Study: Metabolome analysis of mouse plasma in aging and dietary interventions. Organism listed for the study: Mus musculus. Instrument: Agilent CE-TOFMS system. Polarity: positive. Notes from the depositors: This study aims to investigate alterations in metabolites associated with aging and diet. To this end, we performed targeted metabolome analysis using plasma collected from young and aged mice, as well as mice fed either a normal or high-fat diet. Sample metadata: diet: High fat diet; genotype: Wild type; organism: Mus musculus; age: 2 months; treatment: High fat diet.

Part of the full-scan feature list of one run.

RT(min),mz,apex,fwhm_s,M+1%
50.31,107.073,3.8e3,9,-
50.32,67.422,2.5e3,5,-
50.33,93.053,4.6e3,8,-
50.33,97.202,2.5e3,7,-
50.34,93.088,4.1e3,7,-
50.37,116.997,5.1e3,16,-
50.37,66.756,4.0e3,12,-
50.37,66.860,3.6e3,7,-
50.37,68.072,2.6e3,7,-
50.38,425.213,6.8e3,21,-
50.41,66.653,4.4e3,4,-
50.42,93.050,4.2e3,19,-
50.42,297.245,2.5e3,10,-
50.43,151.089,4.0e3,8,-
50.45,425.220,6.5e3,5,-
50.47,151.095,4.2e3,7,-
50.48,135.002,5.9e3,15,-
50.48,165.059,3.9e3,9,-
50.52,66.691,4.2e3,5,-
50.52,83.149,2.9e3,19,-
50.53,107.069,3.7e3,17,-
50.54,66.338,6.6e3,5,-
50.54,74.135,2.5e3,4,-
50.56,66.029,8.8e3,7,-
50.58,66.917,3.4e3,5,-
50.62,162.990,4.3e3,12,-
50.63,66.024,8.8e3,8,-
50.64,93.053,4.3e3,19,-
50.64,107.073,3.6e3,9,-
50.65,66.738,4.0e3,6,-
50.66,64.980,2.7e3,7,-
50.68,65.879,1.1e4,5,-
50.69,64.017,3.8e3,42,-
50.69,66.974,3.2e3,9,-
50.71,65.981,9.1e3,5,-
50.71,68.998,5.4e3,83,-
50.73,134.997,5.5e3,5,-
50.73,151.089,4.1e3,20,-
50.73,87.080,2.6e3,61,-
50.74,67.021,3.1e3,7,-
50.75,66.005,8.7e3,5,-
50.75,153.030,7.3e3,75,-
50.75,68.020,3.9e3,13,-
50.75,67.313,2.6e3,5,-
50.77,66.028,8.6e3,3,-
50.77,425.220,6.5e3,5,-
50.85,68.017,4.2e3,8,-
50.85,165.063,3.9e3,9,-
50.85,83.149,3.1e3,18,-
50.85,66.950,3.1e3,5,-
50.85,67.332,2.8e3,7,-
50.88,164.984,2.6e3,10,-
50.88,165.014,2.5e3,10,-
50.89,66.879,3.4e3,4,-
50.91,68.071,2.5e3,12,-
50.93,66.889,3.6e3,8,-
50.95,97.171,6.6e3,83,-
50.95,97.212,4.3e3,12,-
50.95,107.069,3.7e3,4,-
50.96,182.033,3.3e3,172,-
50.97,66.253,7.9e3,8,-
50.97,66.700,4.2e3,7,-
50.97,385.291,2.7e3,42,-
50.98,68.075,2.8e3,5,-
50.99,66.917,3.3e3,5,-
51.01,377.330,3.3e3,48,-
51.01,97.216,2.5e3,5,-
51.02,67.257,2.7e3,7,-
51.04,55.037,1.2e4,60,-
51.04,68.020,3.9e3,11,-
51.04,151.095,3.7e3,13,-
51.06,66.249,8.2e3,6,-
51.07,93.050,4.6e3,25,-
51.07,165.059,4.1e3,44,-
51.11,297.239,3.0e3,27,-
51.12,66.653,4.4e3,9,-
51.14,66.550,4.8e3,7,-
51.14,93.054,4.5e3,13,-
51.15,83.149,2.9e3,53,-
51.17,151.089,4.1e3,19,-
51.17,66.742,4.0e3,4,-
51.17,64.980,2.8e3,5,-
51.22,66.399,5.9e3,6,-
51.22,182.038,2.6e3,15,-
51.23,116.996,5.5e3,8,-
51.23,135.002,5.3e3,5,-
51.23,66.893,3.6e3,4,-
51.27,68.024,4.0e3,3,-
51.27,377.330,3.5e3,29,-
51.28,67.190,3.2e3,7,-
51.31,67.224,2.9e3,7,-
51.31,87.080,2.6e3,36,-
51.33,66.230,7.9e3,4,-
51.33,67.162,3.2e3,5,-
51.33,67.026,3.1e3,5,-
51.33,267.228,2.7e3,21,-
51.35,64.984,2.7e3,7,-
51.36,151.095,3.8e3,5,-
51.36,135.026,2.6e3,6,-
51.37,425.213,7.0e3,42,-
51.37,135.002,4.9e3,6,-
51.48,165.059,4.4e3,7,-
51.48,66.936,3.3e3,7,-
51.51,116.996,6.3e3,17,-
51.51,135.002,6.2e3,6,-
51.51,66.371,6.2e3,5,-
51.51,68.014,3.7e3,7,-
51.52,107.073,3.7e3,4,-
51.53,66.648,4.6e3,3,-
51.53,66.672,4.2e3,4,-
51.55,66.917,3.3e3,7,-
51.57,107.069,3.7e3,9,-
51.57,457.353,3.3e3,188,-
51.58,67.026,3.2e3,9,-
51.59,151.089,3.9e3,16,-
51.61,93.050,4.3e3,7,-
51.61,66.846,3.5e3,6,-
51.66,87.078,2.6e3,11,-
51.67,197.224,2.6e3,3,-
51.68,55.037,1.2e4,9,-
51.69,68.999,5.3e3,16,-
51.69,66.841,3.7e3,3,-
51.72,66.230,8.2e3,6,-
51.72,162.991,4.7e3,85,-
51.72,164.985,2.8e3,40,-
51.73,93.054,4.3e3,7,-
51.73,66.889,3.3e3,5,-
51.73,165.013,2.6e3,40,-
51.75,151.095,3.6e3,7,-
51.78,182.033,3.2e3,38,-
51.78,297.245,2.7e3,5,-
51.79,66.399,5.9e3,7,-
51.79,68.021,4.0e3,15,-
51.79,66.804,3.5e3,6,-
51.82,68.997,5.2e3,5,-
51.84,97.203,2.5e3,7,-
51.85,116.986,4.9e3,8,-
51.85,165.004,2.5e3,10,-
51.87,151.089,4.0e3,13,-
51.88,66.893,3.4e3,6,-
51.89,69.000,5.2e3,5,-
51.91,66.644,4.4e3,11,-
51.92,65.982,9.0e3,7,-
51.92,425.220,6.5e3,3,-
51.93,66.719,4.2e3,4,-
51.94,66.418,6.0e3,5,-
51.94,165.063,4.6e3,13,-
51.95,66.578,4.8e3,7,-
51.95,162.995,3.6e3,5,-
51.97,68.017,3.7e3,12,-
52.01,66.258,7.5e3,5,-
52.01,66.954,3.2e3,5,-
52.02,67.351,2.5e3,7,-
52.03,425.213,6.9e3,10,-
52.03,385.291,2.7e3,50,25
52.05,66.620,4.6e3,5,-
52.07,66.024,8.9e3,5,-
52.07,51.105,2.7e3,110,-
52.09,66.648,4.3e3,6,-
52.11,182.033,2.8e3,21,-
52.11,67.380,2.5e3,4,-
52.13,66.587,4.8e3,6,-
52.15,153.034,6.4e3,6,-
52.17,425.220,6.6e3,9,-
52.17,66.879,3.4e3,5,-
52.18,65.925,1.0e4,7,-
52.18,65.991,9.0e3,4,-
52.18,116.996,4.7e3,5,-
52.19,107.073,3.9e3,38,-
52.21,134.997,4.8e3,9,-
52.21,67.266,2.7e3,4,-
52.23,425.213,6.2e3,6,-
52.24,67.337,2.6e3,4,-
52.25,83.149,2.9e3,11,-
52.26,66.286,7.3e3,5,-
52.26,151.089,4.3e3,52,-
52.29,165.059,4.2e3,6,-
52.31,67.162,3.3e3,8,-
52.31,84.961,3.3e3,127,-
52.34,135.002,5.3e3,13,-
52.34,116.996,5.2e3,10,-
52.35,66.296,6.8e3,6,-
52.36,84.077,2.6e3,108,-
52.38,67.237,2.8e3,5,-
52.39,117.010,2.9e3,7,-
52.41,162.996,3.8e3,11,-
52.46,97.171,8.6e3,33,-
52.46,68.021,4.1e3,19,-
52.48,134.997,6.8e3,39,-
52.48,93.050,3.8e3,7,-
52.48,67.162,3.5e3,8,-
52.49,297.245,2.5e3,13,-
52.52,66.686,4.2e3,4,-
52.53,66.757,4.0e3,8,-
52.55,83.149,2.8e3,17,-
52.55,297.239,2.8e3,9,-
52.56,97.216,2.6e3,7,-
52.58,116.986,4.9e3,14,-
52.58,162.995,3.6e3,6,-
52.59,425.220,6.8e3,13,-
